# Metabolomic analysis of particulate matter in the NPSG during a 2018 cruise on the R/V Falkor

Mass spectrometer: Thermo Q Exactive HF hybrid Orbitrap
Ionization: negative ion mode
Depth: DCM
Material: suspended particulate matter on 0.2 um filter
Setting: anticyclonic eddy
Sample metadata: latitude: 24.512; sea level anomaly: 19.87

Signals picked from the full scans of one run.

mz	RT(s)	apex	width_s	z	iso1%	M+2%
100.039	299	1.1e5	16	-	-	-
349.187	299	8.9e4	16	-	-	-
256.236	299	2.5e5	18	-	-	-
199.134	299	1.1e5	5	-	-	-
359.172	299	9.6e4	9	-	-	-
150.055	300	1.3e5	14	-	-	-
261.135	301	1.1e5	6	-	-	-
506.832	302	1.4e5	16	-	-	-
235.082	302	1.2e5	33	-	-	-
130.086	304	1.1e5	16	-	-	-
194.905	305	1.1e5	8	-	-	-
153.091	305	7.5e4	6	-	-	-
114.019	306	1.9e5	33	-	-	-
95.024	306	1.4e5	14	-	-	-
124.998	306	1.2e5	8	-	-	-
137.035	306	1.2e5	8	-	-	-
165.019	306	1.0e5	16	-	-	-
121.028	307	1.4e5	39	-	-	-
127.075	307	8.9e4	18	-	-	-
130.040	308	3.7e5	5	-	-	-
290.133	308	1.1e5	5	-	-	-
247.082	308	1.0e5	6	-	-	-
299.150	309	1.2e5	22	-	-	-
299.114	309	8.1e4	14	-	-	-
185.118	309	1.0e5	23	-	-	-
312.902	310	9.4e4	17	-	-	-
219.175	311	4.1e5	473	-	-	-
66.009	311	1.7e5	7	-	-	-
217.071	311	1.4e5	15	-	-	-
96.008	311	1.2e5	16	-	-	-
261.098	311	1.2e5	12	-	-	-
134.071	311	1.1e5	11	-	-	-
60.870	312	5.9e5	31	-	-	-
99.044	313	3.2e5	251	-	-	-
260.122	313	1.0e5	15	-	-	-
60.967	314	2.5e5	9	-	-	-
99.019	314	1.4e5	16	-	-	-
191.092	314	1.1e5	13	-	-	-
301.129	314	1.1e5	16	-	-	-
103.039	315	1.4e5	39	-	-	-
290.133	315	1.0e5	9	-	-	-
239.140	316	6.5e4	5	-	-	-
339.904	317	5.5e5	152	-	-	-
227.201	317	1.1e5	10	-	-	-
325.185	317	9.5e4	16	-	-	-
225.113	317	7.9e4	7	-	-	-
61.027	318	2.3e5	23	-	-	-
268.925	318	1.2e5	5	-	-	-
131.035	319	3.3e5	12	-	-	-
146.071	319	1.6e5	20	-	-	-
261.135	319	1.1e5	16	-	-	-
213.113	320	1.2e5	16	-	-	-
506.833	320	8.9e4	6	-	-	-
336.328	320	1.5e5	27	-	-	-
61.005	320	1.4e5	9	-	-	-
169.086	320	1.3e5	23	-	-	-
60.977	320	1.3e5	10	-	-	-
257.140	321	1.4e5	35	-	-	-
301.129	321	1.4e5	43	-	-	-
301.166	321	8.8e4	6	-	-	-
418.866	321	8.7e4	6	-	-	-
219.124	322	2.3e5	76	-	-	-
75.008	322	2.0e5	96	-	-	-
157.086	322	1.1e5	26	-	-	-
227.092	323	1.5e5	67	-	-	-
115.033	323	1.4e5	11	-	-	-
389.182	323	1.3e5	41	-	-	-
158.007	323	8.1e4	6	-	-	-
65.013	324	5.4e5	9	-	-	-
92.024	324	5.2e5	7	-	-	-
82.040	324	5.1e5	6	-	-	-
68.013	324	4.5e5	6	-	-	-
65.997	324	4.4e5	9	-	-	-
81.045	324	4.1e5	6	-	-	-
86.024	324	3.9e5	8	-	-	-
136.051	324	3.9e5	7	-	-	-
110.035	324	3.1e5	13	-	-	-
84.008	324	1.6e5	55	-	-	-
319.140	324	1.3e5	25	-	-	-
121.040	324	1.2e5	11	-	-	-
194.905	324	1.1e5	19	-	-	-
268.925	324	8.4e4	9	-	-	-
135.944	325	3.5e5	100	-	-	-
315.145	325	2.0e5	143	-	-	-
184.967	325	1.3e5	68	-	-	-
261.098	325	1.1e5	39	-	-	-
285.135	325	1.1e5	5	-	-	-
189.113	325	1.1e5	23	-	-	-
137.940	326	1.4e5	61	-	-	-
349.187	326	8.4e4	17	-	-	-
105.935	326	7.9e4	5	-	-	-
287.114	327	1.6e5	145	-	-	-
76.990	327	1.1e5	9	-	-	-
119.034	328	1.2e5	46	-	-	-
199.134	328	1.1e5	37	-	-	-
231.124	328	1.1e5	15	-	-	-
140.977	328	1.0e5	5	-	-	-
61.027	329	2.7e5	18	-	-	-
182.964	329	1.5e5	52	-	-	-
124.998	329	1.4e5	32	-	-	-
129.055	330	4.9e5	156	-	-	-
155.071	330	2.4e5	77	-	-	-
61.006	330	1.7e5	13	-	-	-
299.150	330	1.7e5	18	-	-	-
440.861	330	1.7e5	49	-	-	-
311.169	330	1.3e5	29	-	-	-
359.172	330	1.3e5	18	-	-	-
299.114	330	1.0e5	8	-	-	-
100.039	330	9.4e4	11	-	-	-
120.056	330	4.7e5	7	-	-	-
118.040	330	3.5e5	6	-	-	-
271.119	330	2.4e5	139	-	-	-
373.187	330	1.5e5	31	-	-	-
95.024	330	1.0e5	5	-	-	-
183.066	330	7.8e4	5	-	-	-
205.160	330	7.8e4	7	-	-	-
243.087	332	1.5e5	86	-	-	-
151.039	332	1.1e5	51	-	-	-
134.071	332	8.7e4	8	-	-	-
108.019	332	7.9e4	8	-	-	-
114.935	332	5.7e5	22	-	-	-
157.015	332	1.5e5	33	-	-	-
293.125	332	8.9e4	7	-	-	-
278.133	333	1.8e5	124	-	-	-
215.165	333	1.3e5	62	-	-	-
114.019	334	1.6e5	17	-	-	-
111.019	334	1.3e5	16	-	-	-
99.019	334	1.2e5	18	-	-	-
140.977	334	1.1e5	16	-	-	-
293.161	334	1.1e5	31	-	-	-
255.088	334	8.2e4	8	-	-	-
203.056	335	8.7e4	8	-	-	-
60.870	336	4.6e5	9	-	-	-
215.074	336	8.5e4	7	-	-	-
317.125	336	8.5e4	10	-	-	-
335.172	337	2.3e5	121	-	-	-
127.075	337	1.0e5	6	-	-	-
268.925	338	9.3e4	6	-	-	-
64.000	339	1.1e5	20	-	-	-
118.040	340	5.3e5	5	-	-	-
121.051	340	5.0e5	4	-	-	-
114.935	340	5.0e5	6	-	-	-
134.035	340	4.8e5	9	-	-	-
171.067	340	4.7e5	4	-	-	-
105.045	340	4.4e5	4	-	-	-
157.051	340	4.2e5	5	-	-	-
186.078	340	4.2e5	4	-	-	-
133.051	340	4.1e5	5	-	-	-
150.066	340	3.8e5	4	-	-	-
148.051	340	3.5e5	6	-	-	-
163.062	340	3.5e5	6	-	-	-
189.077	340	2.9e5	7	-	-	-
147.066	340	2.7e5	4	-	-	-
144.056	340	2.5e5	5	-	-	-
124.051	340	2.3e5	15	-	-	-
245.139	340	1.5e5	48	-	-	-
191.092	340	1.2e5	23	-	-	-
93.008	340	1.1e5	6	-	-	-
239.140	340	1.1e5	14	-	-	-
153.091	340	8.8e4	7	-	-	-
199.061	340	8.7e4	23	-	-	-
275.114	341	2.7e5	129	-	-	-
116.071	341	2.6e5	20	-	-	-
131.083	341	2.2e5	11	-	-	-
261.135	341	1.4e5	16	-	-	-
260.122	341	1.3e5	37	-	-	-
157.015	341	8.4e4	13	-	-	-
273.135	342	5.0e5	66	-	-	-
405.213	342	1.3e5	61	-	-	-
393.214	342	1.2e5	22	-	-	-
333.156	343	4.1e5	77	-	-	-
245.103	343	3.2e5	116	-	-	-
178.071	343	2.9e5	18	-	-	-
347.172	343	2.7e5	71	-	-	-
273.098	343	2.2e5	84	-	-	-
257.103	343	2.1e5	30	-	-	-
247.119	343	1.7e5	30	-	-	-
235.082	343	1.5e5	67	-	-	-
227.201	343	1.1e5	21	-	-	-
357.192	343	7.2e4	6	-	-	-
275.150	343	1.8e5	31	-	-	-
375.203	343	1.7e5	50	-	-	-
138.066	343	1.6e5	19	-	-	-
331.140	343	1.2e5	46	-	-	-
60.977	343	1.2e5	7	-	-	-
290.133	343	1.1e5	27	-	-	-
317.161	344	3.8e5	57	-	-	-
299.114	344	1.2e5	11	-	-	-
293.125	345	1.3e5	11	-	-	-
319.140	345	1.1e5	22	-	-	-
125.060	345	1.0e5	12	-	-	-
127.075	346	1.3e5	6	-	-	-
391.198	347	2.3e5	34	-	-	-
231.124	347	1.3e5	16	-	-	-
158.007	347	7.1e4	12	-	-	-
241.108	348	2.0e5	110	-	-	-
61.009	348	1.5e5	23	-	-	-
407.193	348	8.3e4	7	-	-	-
128.034	349	4.4e5	44	-	-	-
331.177	349	1.7e5	74	-	-	-
363.166	349	1.4e5	60	-	-	-
301.166	349	1.2e5	32	-	-	-
146.024	349	1.1e5	6	-	-	-
60.975	350	1.7e5	28	-	-	-
213.073	350	1.1e5	29	-	-	-
153.091	350	9.2e4	6	-	-	-
215.092	351	5.4e5	293	-	-	-
185.045	351	6.9e4	18	-	-	-
60.870	352	4.9e5	6	-	-	-
101.023	352	1.9e5	66	-	-	-
285.135	352	1.2e5	24	-	-	-
299.150	352	1.1e5	25	-	-	-
123.044	353	1.2e5	33	-	-	-
125.899	353	1.1e5	13	-	-	-
205.108	353	1.0e5	22	-	-	-
215.074	353	8.5e4	7	-	-	-
169.050	353	7.5e4	13	-	-	-
345.156	354	1.4e5	52	-	-	-
194.905	354	9.1e4	5	-	-	-
213.113	354	9.0e4	14	-	-	-
283.119	354	7.9e4	6	-	-	-
60.974	355	1.5e5	19	-	-	-
100.039	355	1.0e5	21	-	-	-
334.160	355	8.5e4	11	-	-	-
61.017	355	4.8e5	7	-	-	-
125.060	355	1.1e5	6	-	-	-
199.134	355	1.0e5	9	-	-	-
82.029	356	3.2e5	13	-	-	-
151.062	356	2.4e5	20	-	-	-
138.066	356	2.1e5	16	-	-	-
124.051	356	2.0e5	13	-	-	-
120.056	357	6.0e5	3	-	-	-
131.035	357	5.4e5	4	-	-	-
121.051	357	4.9e5	6	-	-	-
130.040	357	4.9e5	5	-	-	-
105.045	357	4.9e5	5	-	-	-
118.040	357	4.6e5	5	-	-	-
92.024	357	4.5e5	6	-	-	-
148.051	357	4.5e5	5	-	-	-
134.035	357	3.9e5	5	-	-	-
157.051	357	3.8e5	9	-	-	-
171.067	357	3.7e5	5	-	-	-
163.062	357	3.5e5	6	-	-	-
133.051	357	3.4e5	8	-	-	-
150.066	357	3.2e5	5	-	-	-
60.979	357	1.5e5	9	-	-	-
111.019	357	1.5e5	8	-	-	-
61.005	357	1.3e5	16	-	-	-
169.086	357	1.2e5	42	-	-	-
247.082	357	1.1e5	31	-	-	-
249.098	358	1.5e5	15	-	-	-
357.192	358	8.6e4	15	-	-	-
60.869	359	6.0e5	5	-	-	-
61.027	359	3.0e5	23	-	-	-
325.185	359	8.2e4	9	-	-	-
78.918	360	1.3e5	15	-	-	-
83.049	360	1.2e5	18	-	-	-
185.118	360	1.2e5	17	-	-	-
124.998	361	1.5e5	6	-	-	-
225.113	361	1.1e5	18	-	-	-
305.161	361	8.3e4	10	-	-	-
124.990	362	5.6e5	28	-	-	-
199.097	362	1.6e5	53	-	-	-
191.056	362	9.9e4	8	-	-	-
331.140	363	1.2e5	15	-	-	-
60.870	364	5.9e5	13	-	-	-
139.016	364	1.2e5	12	-	-	-
182.963	364	1.2e5	9	-	-	-
227.333	365	1.7e5	14	-	-	-
227.201	365	1.1e5	16	-	-	-
311.169	365	9.1e4	16	-	-	-
154.086	366	9.4e4	8	-	-	-
199.061	366	7.0e4	7	-	-	-
117.055	367	1.4e5	19	-	-	-
166.050	367	1.1e5	28	-	-	-
205.108	368	9.8e4	13	-	-	-
153.091	368	8.8e4	11	-	-	-
126.997	368	4.2e5	28	-	-	-
291.145	368	3.4e5	94	-	-	-
237.124	368	3.2e5	244	-	-	-
61.036	368	2.1e5	80	-	-	-
389.182	368	1.2e5	22	-	-	-
260.122	368	8.5e4	6	-	-	-
161.081	369	5.9e5	296	-	-	-
111.055	369	1.4e5	7	-	-	-
301.129	369	8.7e4	7	-	-	-
113.060	370	2.2e5	91	-	-	-
345.156	370	1.1e5	6	-	-	-
166.054	371	5.7e5	407	-	-	-
61.027	371	2.4e5	7	-	-	-
285.135	371	1.2e5	19	-	-	-
61.002	372	4.4e5	4	-	-	-
60.978	372	1.1e5	18	-	-	-
151.039	372	8.0e4	9	-	-	-
249.098	373	1.0e5	5	-	-	-
125.060	373	8.9e4	13	-	-	-
150.055	373	8.4e4	9	-	-	-
95.979	374	4.5e5	240	-	-	-
405.214	375	1.2e5	10	-	-	-
60.870	376	5.7e5	14	-	-	-
137.940	377	1.1e5	35	-	-	-
194.905	378	1.2e5	22	-	-	-
131.035	379	4.6e5	4	-	-	-
171.067	379	4.6e5	5	-	-	-
118.040	379	4.5e5	5	-	-	-
105.045	379	4.0e5	12	-	-	-
130.040	379	3.7e5	12	-	-	-
163.062	379	3.6e5	8	-	-	-
147.067	379	2.6e5	6	-	-	-
186.078	379	2.6e5	13	-	-	-
150.066	379	2.6e5	13	-	-	-
162.066	379	2.3e5	10	-	-	-
144.056	379	2.0e5	12	-	-	-
146.071	379	1.2e5	11	-	-	-
231.124	379	8.8e4	5	-	-	-
110.035	380	1.9e5	9	-	-	-
122.035	380	1.9e5	7	-	-	-
257.140	380	1.6e5	16	-	-	-
184.967	380	1.2e5	9	-	-	-
160.051	380	9.2e4	14	-	-	-
95.024	381	1.9e5	6	-	-	-
99.019	381	1.4e5	15	-	-	-
108.056	381	9.1e4	7	-	-	-
114.935	382	5.1e5	22	-	-	-
243.160	382	7.3e4	6	-	-	-
65.997	382	2.3e5	6	-	-	-
138.066	382	1.8e5	6	-	-	-
61.998	383	1.7e5	11	-	-	-
124.998	383	1.2e5	34	-	-	-
125.899	383	8.6e4	6	-	-	-
93.033	384	2.6e5	64	-	-	-
249.098	384	1.1e5	5	-	-	-
299.150	385	1.3e5	7	-	-	-
156.942	385	1.0e5	15	-	-	-
189.113	386	8.9e4	20	-	-	-
312.902	387	1.8e5	35	-	-	-
60.979	387	1.4e5	12	-	-	-
319.140	387	8.8e4	12	-	-	-
255.088	387	8.7e4	7	-	-	-
157.015	388	1.1e5	7	-	-	-
127.039	389	3.5e5	246	-	-	-
60.967	389	1.7e5	8	-	-	-
166.050	389	1.1e5	9	-	-	-
87.044	390	3.6e5	228	-	-	-
229.108	390	2.6e5	14	-	-	-
83.049	390	1.5e5	53	-	-	-
111.019	390	1.3e5	13	-	-	-
331.140	390	1.0e5	11	-	-	-
227.332	391	1.7e5	12	-	-	-
301.129	391	1.1e5	10	-	-	-
345.156	392	1.3e5	20	-	-	-
440.861	392	1.0e5	8	-	-	-
290.133	392	1.0e5	17	-	-	-
61.027	393	3.3e5	25	-	-	-
182.964	393	1.4e5	20	-	-	-
137.035	393	1.2e5	12	-	-	-
220.091	393	1.1e5	8	-	-	-
235.119	394	3.4e5	92	-	-	-
263.114	394	2.3e5	69	-	-	-
60.974	394	1.8e5	22	-	-	-
331.177	394	1.5e5	41	-	-	-
245.139	394	1.4e5	14	-	-	-
117.055	394	1.4e5	15	-	-	-
203.056	394	1.1e5	49	-	-	-
191.092	395	1.5e5	77	-	-	-
111.044	395	1.2e5	10	-	-	-
93.008	395	1.4e5	7	-	-	-
261.135	395	1.0e5	16	-	-	-
215.165	395	8.4e4	5	-	-	-
175.021	397	1.4e5	17	-	-	-
146.071	397	1.3e5	11	-	-	-
212.016	398	1.2e5	12	-	-	-
151.045	398	1.2e5	12	-	-	-
157.086	398	1.1e5	36	-	-	-
85.028	399	3.0e5	73	-	-	-
133.015	399	2.3e5	16	-	-	-
363.167	399	1.2e5	7	-	-	-
231.087	400	4.2e5	128	-	-	-
247.082	400	1.4e5	12	-	-	-
405.213	400	1.0e5	28	-	-	-
131.035	401	5.5e5	9	-	-	-
144.056	401	2.0e5	15	-	-	-
261.098	401	1.4e5	66	-	-	-
285.135	401	1.2e5	24	-	-	-
177.076	402	4.8e5	118	-	-	-
305.125	402	2.1e5	30	-	-	-
194.905	402	1.3e5	25	-	-	-
329.161	402	1.1e5	11	-	-	-
389.183	402	8.0e4	7	-	-	-
80.964	403	3.8e5	18	-	-	-
172.023	403	3.6e5	16	-	-	-
560.876	403	1.7e5	33	-	-	-
243.087	403	1.5e5	34	-	-	-
102.055	403	1.2e5	17	-	-	-
349.187	403	9.9e4	9	-	-	-
213.113	403	9.1e4	10	-	-	-
307.140	404	2.2e5	34	-	-	-
217.072	404	1.7e5	41	-	-	-
165.019	404	1.6e5	14	-	-	-
156.942	404	1.1e5	5	-	-	-
